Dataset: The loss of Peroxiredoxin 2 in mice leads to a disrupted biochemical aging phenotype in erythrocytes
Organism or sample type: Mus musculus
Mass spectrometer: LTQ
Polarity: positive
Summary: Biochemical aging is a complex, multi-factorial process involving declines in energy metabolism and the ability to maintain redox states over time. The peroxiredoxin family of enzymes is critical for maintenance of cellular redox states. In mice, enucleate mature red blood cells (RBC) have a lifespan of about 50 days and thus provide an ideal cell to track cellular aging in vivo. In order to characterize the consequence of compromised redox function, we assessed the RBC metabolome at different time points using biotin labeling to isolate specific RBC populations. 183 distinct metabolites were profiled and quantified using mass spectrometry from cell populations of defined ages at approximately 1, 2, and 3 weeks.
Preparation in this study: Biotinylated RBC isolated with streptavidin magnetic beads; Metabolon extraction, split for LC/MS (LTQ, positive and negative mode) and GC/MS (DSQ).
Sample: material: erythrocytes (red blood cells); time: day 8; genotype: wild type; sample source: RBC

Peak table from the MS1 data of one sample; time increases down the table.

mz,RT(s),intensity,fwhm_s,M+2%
237.2,331,1.9e4,7,-
841.3,331,1.7e4,4,-
762.1,331,1.4e4,4,-
187.1,331,1.3e4,12,-
661.4,331,1.3e4,5,-
214.3,331,1.1e4,4,-
790.3,331,6.8e4,5,-
812.3,331,6.7e4,9,-
476.3,331,6.1e4,2,-
784.4,331,5.7e4,5,-
842.6,331,3.3e4,2,-
848.3,331,2.9e4,5,-
724.2,331,2.9e4,5,-
797.6,331,2.7e4,5,-
182.1,331,2.5e4,6,-
423.2,331,2.5e4,4,-
764.0,331,2.4e4,4,-
676.5,331,1.8e4,4,-
155.1,331,1.4e4,5,-
168.1,332,4.2e4,20,-
760.5,332,4.0e4,2,-
637.2,332,3.1e4,4,-
798.6,332,2.6e4,15,-
698.2,332,2.3e4,5,-
674.4,332,2.2e4,5,-
776.4,332,2.2e4,6,-
865.6,332,2.0e4,4,-
127.2,332,1.6e4,3,-
267.2,332,1.6e4,6,-
910.2,332,1.3e4,3,-
484.2,332,6.1e4,2,-
644.5,332,3.4e4,2,-
785.7,332,2.8e4,2,-
779.6,332,2.5e4,4,-
903.7,332,2.2e4,2,-
580.4,332,2.1e4,3,-
225.2,332,2.0e4,3,-
160.4,332,1.9e4,5,-
804.5,332,1.9e4,2,-
864.5,332,1.8e4,5,-
184.2,332,1.7e4,16,-
708.4,332,1.5e4,4,-
437.2,332,1.4e4,2,-
235.2,332,1.2e4,2,-
192.1,332,1.1e4,4,-
252.3,332,9.8e3,3,-
794.4,332,6.9e4,5,-
594.4,332,5.5e4,2,-
685.7,332,4.0e4,4,-
820.3,332,3.5e4,3,-
350.3,332,2.9e4,8,-
848.6,332,2.6e4,4,-
635.5,332,2.5e4,3,-
600.3,332,2.5e4,4,-
662.6,332,2.4e4,6,-
837.7,332,2.2e4,6,-
608.4,332,2.1e4,12,-
312.3,332,2.0e4,6,-
788.3,332,2.0e4,4,-
699.4,332,1.9e4,3,-
439.5,332,1.9e4,3,-
844.5,332,1.8e4,6,-
287.3,332,1.8e4,5,-
605.5,332,1.7e4,4,-
802.5,332,1.5e4,2,-
613.5,332,1.3e4,4,-
906.8,332,1.0e4,4,-
573.3,332,9.5e3,4,-
333.2,333,6.2e4,2,-
648.4,333,5.9e4,2,-
686.7,333,5.0e4,4,-
813.3,333,4.7e4,5,-
846.6,333,3.7e4,2,-
556.4,333,2.9e4,2,-
901.6,333,2.2e4,1,-
904.5,333,2.1e4,4,-
822.9,333,2.1e4,2,-
233.3,333,2.1e4,2,-
576.4,333,2.0e4,3,-
249.2,333,1.7e4,5,-
892.1,333,1.6e4,3,-
241.2,333,1.6e4,5,-
590.2,333,1.5e4,2,-
894.3,333,1.4e4,2,-
871.7,333,1.3e4,4,-
970.2,333,9.8e3,4,-
582.3,333,8.3e3,4,-
335.2,333,3.9e4,4,-
742.2,333,2.7e4,3,-
374.3,333,2.1e4,2,-
557.3,333,1.8e4,2,-
876.5,333,1.7e4,2,-
291.3,333,1.5e4,7,-
220.1,333,1.5e4,7,-
874.2,333,1.4e4,7,-
852.7,333,1.2e4,2,-
424.4,334,3.8e4,3,-
880.4,334,1.7e4,2,-
696.8,334,1.3e4,4,-
292.2,334,6.0e4,2,-
486.2,334,3.7e4,2,-
578.3,334,3.6e4,1,-
878.4,334,1.8e4,3,-
748.6,334,1.8e4,2,-
666.6,334,1.6e4,4,-
276.3,334,7.7e3,4,-
346.2,334,4.5e4,7,-
745.5,334,3.1e4,9,-
644.9,334,1.2e4,2,-
542.1,335,1.1e4,1,-
270.3,335,3.9e4,2,-
153.1,335,8.2e3,6,-
749.6,335,1.0e4,2,-
814.6,335,9.8e3,4,-
556.2,336,2.2e4,2,-
651.5,336,1.1e4,3,-
105.1,336,7.1e3,3,-
694.6,336,4.8e4,4,-
732.5,336,3.7e4,10,-
706.5,336,2.4e4,6,-
381.3,336,9.2e3,2,-
231.3,336,6.8e3,2,-
745.8,337,1.9e4,4,-
145.1,337,7.0e3,4,-
658.6,337,7.8e3,2,-
724.2,337,6.1e4,2,-
404.0,337,2.5e4,1,-
708.5,337,2.0e4,4,-
759.6,337,1.4e4,2,-
614.4,337,1.3e4,2,-
263.3,337,8.5e3,4,-
725.6,338,6.6e4,4,-
714.6,338,1.8e4,3,-
570.3,338,1.7e4,2,-
693.5,338,1.5e4,6,-
335.6,338,8.1e3,2,-
548.4,338,7.5e3,2,-
777.4,338,6.9e3,4,-
723.4,338,6.0e4,3,-
896.2,338,4.0e4,3,-
702.8,338,3.7e4,4,-
480.2,338,1.4e4,4,-
541.3,338,1.3e4,3,-
289.2,338,1.1e4,7,-
673.3,338,8.1e3,5,-
551.3,338,6.8e3,2,-
892.8,339,3.1e4,1,-
468.1,339,2.0e4,4,-
696.5,339,1.5e4,3,-
822.6,339,1.5e4,5,-
254.3,339,1.4e4,5,-
527.6,339,1.0e4,4,-
602.5,339,8.7e3,3,-
764.3,339,5.5e4,4,-
443.4,339,2.0e4,3,-
770.4,339,2.0e4,6,-
743.9,339,1.9e4,2,-
268.2,339,1.9e4,4,-
256.3,339,1.8e4,5,-
568.0,339,1.7e4,4,-
497.3,339,1.4e4,4,-
715.6,339,1.1e4,5,-
534.2,339,1.0e4,3,-
688.0,339,8.9e3,5,-
792.5,339,6.3e4,6,-
347.3,339,1.6e4,6,-
904.2,339,1.4e4,4,-
741.6,339,1.2e4,4,-
294.2,339,1.2e4,3,-
235.2,339,1.1e4,5,-
537.8,339,8.8e3,6,-
598.5,339,8.6e3,3,-
161.0,340,6.3e4,4,-
350.2,340,3.9e4,2,-
234.1,340,3.7e4,3,-
196.1,340,2.6e4,3,-
692.3,340,2.5e4,5,-
351.3,340,2.2e4,5,-
389.3,340,1.9e4,3,-
306.2,340,1.8e4,2,-
363.2,340,1.8e4,7,-
124.2,340,1.7e4,2,-
316.2,340,1.6e4,3,-
800.5,340,1.4e4,4,-
253.2,340,1.2e4,7,-
230.2,340,1.2e4,3,-
883.5,340,7.7e3,6,-
277.3,340,6.9e3,4,-
329.4,340,5.4e4,4,-
478.0,340,3.0e4,2,-
454.2,340,3.0e4,6,-
830.2,340,2.5e4,3,-
313.2,340,2.4e4,5,-
678.4,340,2.3e4,3,-
297.2,340,2.0e4,3,-
335.3,340,1.9e4,2,-
827.9,340,1.9e4,4,-
308.1,340,1.9e4,3,-
278.2,340,1.8e4,6,-
543.3,340,1.3e4,6,-
273.1,340,1.3e4,4,-
591.4,340,1.2e4,2,-
314.2,340,1.2e4,8,-
466.3,340,1.1e4,4,-
195.0,340,1.1e4,4,-
286.2,340,1.1e4,7,-
214.3,340,9.7e3,5,-
700.5,340,9.6e3,4,-
148.3,340,9.4e3,3,-
589.6,340,8.8e3,3,-
249.2,340,8.7e3,4,-
465.4,340,8.2e3,7,-
876.9,340,7.2e3,3,-
575.5,340,6.8e3,4,-
409.8,341,3.1e4,5,-
492.2,341,2.8e4,2,-
745.0,341,2.6e4,4,-
377.3,341,2.3e4,5,-
343.2,341,1.7e4,3,-
403.4,341,1.7e4,5,-
327.4,341,1.6e4,6,-
404.3,341,1.6e4,2,-
370.2,341,1.6e4,2,-
245.2,341,1.6e4,4,-
501.9,341,1.6e4,2,-
336.3,341,1.5e4,3,-
317.3,341,1.4e4,3,-
491.2,341,1.4e4,2,-
188.1,341,1.3e4,4,-
510.4,341,1.2e4,4,-
483.6,341,1.1e4,3,-
319.3,341,1.1e4,3,-
823.6,341,8.8e3,5,-
689.6,341,8.7e3,3,-
307.1,341,5.0e4,4,-
282.3,341,3.7e4,3,-
890.2,341,3.5e4,6,-
477.4,341,3.3e4,3,-
851.4,341,2.8e4,2,-
819.4,341,2.7e4,3,-
850.5,341,2.7e4,5,-
484.2,341,2.6e4,5,-
304.2,341,2.5e4,4,-
345.2,341,2.2e4,3,-
402.4,341,2.1e4,3,-
846.2,341,1.9e4,2,-
312.5,341,1.7e4,2,-
750.4,341,1.7e4,3,-
283.3,341,1.6e4,5,-
375.3,341,1.6e4,4,-
495.3,341,1.5e4,5,-
364.3,341,1.5e4,5,-
428.2,341,1.4e4,4,-
864.6,341,1.4e4,10,-
318.2,341,1.4e4,4,-
416.3,341,1.4e4,12,-
262.1,341,1.3e4,3,-
311.3,341,1.3e4,8,-
849.5,341,1.2e4,8,-
895.7,341,1.2e4,4,-
610.0,341,1.2e4,5,-
569.2,341,1.1e4,5,-
776.4,341,1.0e4,7,-
572.1,341,1.0e4,5,-
722.2,341,9.8e3,4,-
922.2,341,7.8e3,8,-
878.5,341,7.7e3,2,-
877.3,341,7.2e3,2,-
143.2,341,6.9e3,3,-
356.2,341,6.7e4,3,25
772.8,341,4.3e4,2,-
766.5,341,3.7e4,4,-
361.3,341,2.2e4,10,-
322.4,341,2.1e4,2,-
382.3,341,2.1e4,5,-
698.3,341,1.6e4,4,-
187.1,341,1.5e4,4,-
270.2,341,1.5e4,4,-
380.3,341,1.4e4,6,-
723.0,341,1.4e4,2,-
227.2,341,1.4e4,4,-
296.3,341,1.3e4,9,-
447.2,341,9.9e3,3,-
934.7,341,8.5e3,4,-
517.4,341,7.5e3,8,-
882.6,341,7.2e3,2,-
413.2,342,3.3e4,8,-
798.5,342,2.7e4,8,-
804.0,342,2.4e4,4,-
434.3,342,1.9e4,4,-
485.3,342,1.5e4,4,-
507.4,342,1.5e4,3,-
720.5,342,1.4e4,3,-
481.4,342,1.2e4,4,-
348.2,342,1.0e4,4,-
488.2,342,1.0e4,6,-
436.0,342,2.5e4,3,-
390.4,342,2.5e4,4,-
489.4,342,1.9e4,5,-
850.0,342,1.9e4,5,-
858.5,342,1.8e4,3,-
532.6,342,1.6e4,1,-
814.4,342,1.5e4,8,-
376.4,342,1.4e4,9,-
432.3,342,1.4e4,4,-
494.2,342,1.2e4,5,-
677.4,342,9.6e3,4,-
430.2,342,9.4e3,6,-
556.4,342,9.2e3,8,-
508.1,342,9.2e3,2,-
554.4,342,8.3e3,6,-
453.2,343,6.3e4,2,-
412.0,343,4.3e4,9,-
816.3,343,4.0e4,6,-
773.4,343,3.0e4,2,-
346.2,343,2.5e4,7,-
319.8,343,2.3e4,2,-
512.0,343,1.9e4,2,-
815.4,343,1.5e4,3,-
258.2,343,1.4e4,4,-
846.6,343,1.3e4,4,-
622.4,343,1.2e4,3,-
388.3,343,1.0e4,5,-
446.2,343,1.0e4,6,-
874.7,343,1.4e4,5,-
888.3,343,1.2e4,6,-
926.4,343,1.1e4,5,-
801.6,343,2.1e4,5,-
854.5,343,2.0e4,5,-
406.4,343,1.8e4,10,-
751.9,343,1.6e4,2,-
729.4,343,1.2e4,6,-
793.7,344,6.3e4,3,-
310.4,344,2.7e4,2,-
628.4,344,1.3e4,4,-
436.4,344,1.3e4,2,-
812.8,344,4.8e4,3,-
801.9,344,4.2e4,3,-
817.6,344,3.7e4,7,-
546.5,344,3.7e4,2,-
553.5,344,2.9e4,2,-
860.4,344,2.4e4,2,-
853.7,344,1.8e4,2,-
540.2,344,1.4e4,4,-
228.2,344,1.1e4,6,-
712.5,344,7.4e3,4,-
399.1,345,6.7e4,2,-
818.4,345,6.3e4,7,-
547.5,345,5.4e4,2,-
563.3,345,4.4e4,2,-
398.2,345,2.7e4,4,-
815.7,345,2.0e4,5,-
339.2,345,2.0e4,2,-
306.5,345,1.5e4,4,-
115.2,345,7.9e3,4,-
612.0,345,7.8e3,2,-
368.3,345,2.7e4,5,-
496.2,345,2.6e4,4,-
367.4,345,2.2e4,4,-
501.5,345,2.1e4,8,-
369.3,345,2.0e4,3,-
590.2,345,1.4e4,3,-
503.7,345,1.3e4,4,-
429.5,345,1.3e4,2,-
545.6,345,1.2e4,2,-
295.2,345,1.2e4,10,-
778.3,345,1.1e4,7,-
870.6,345,9.6e3,2,-
143.2,345,6.8e3,3,-
818.6,345,4.8e4,7,-
337.2,345,2.4e4,10,-
452.2,345,2.3e4,3,-
826.3,345,2.3e4,4,-
341.3,345,1.8e4,3,-
721.5,345,1.6e4,6,-
232.1,345,1.5e4,4,-
352.3,345,1.4e4,6,-
244.2,345,1.3e4,13,-
845.4,345,1.3e4,7,-
447.3,345,1.3e4,2,-
178.2,345,1.1e4,6,-
437.0,345,1.1e4,6,-
726.4,345,1.1e4,5,-
730.5,345,1.0e4,2,-
892.4,345,9.8e3,6,-
500.2,345,9.1e3,2,-
624.0,345,7.9e3,6,-
537.4,345,7.9e3,4,-
408.4,346,3.8e4,2,-
410.2,346,3.6e4,8,-
385.3,346,3.3e4,9,-
820.4,346,2.5e4,11,-
188.1,346,1.5e4,14,-
664.5,346,1.3e4,8,-
437.4,346,1.1e4,4,-
865.4,346,9.8e3,8,-
686.1,346,8.8e3,3,-
572.5,346,8.6e3,4,-
360.3,346,6.8e4,7,-
344.0,346,5.3e4,4,-
